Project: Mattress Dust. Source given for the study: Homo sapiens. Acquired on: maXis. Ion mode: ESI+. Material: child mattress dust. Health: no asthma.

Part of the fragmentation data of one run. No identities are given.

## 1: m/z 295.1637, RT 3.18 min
120.0819, 5586;
193.0721, 2566;
194.0842, 10000;
217.0738, 2517;
218.0746, 3022;
226.0699, 5396;
266.0567, 2878;
275.0489, 6426

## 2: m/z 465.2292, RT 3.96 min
407.2249, 2922;
408.2307, 493;
409.2305, 258;
465.2292, 10000

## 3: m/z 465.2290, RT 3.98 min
389.2159, 324;
407.2237, 3389;
408.2286, 834;
409.2265, 331;
465.2290, 10000

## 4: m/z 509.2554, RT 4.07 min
451.2500, 2047;
452.2527, 450;
453.2636, 281;
509.2549, 10000

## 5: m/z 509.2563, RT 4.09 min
451.2487, 2639;
452.2515, 612;
509.2557, 10000

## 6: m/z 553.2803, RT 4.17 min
117.9603, 313;
495.2770, 1616;
496.2757, 419;
553.2808, 10000

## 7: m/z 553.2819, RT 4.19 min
115.9658, 477;
117.9610, 441;
495.2765, 1842;
496.2910, 595;
553.2825, 10000

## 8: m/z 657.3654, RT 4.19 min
657.3649, 10000

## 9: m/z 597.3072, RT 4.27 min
539.3005, 1530;
540.3080, 511;
597.3069, 10000

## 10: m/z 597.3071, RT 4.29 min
539.2968, 1042;
540.3019, 785;
597.3078, 10000

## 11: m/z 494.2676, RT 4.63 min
133.0862, 690;
177.1131, 472;
491.2581, 979;
491.7612, 682;
494.2679, 10000

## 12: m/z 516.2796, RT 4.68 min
166.0860, 618;
513.7812, 520;
516.2815, 10000
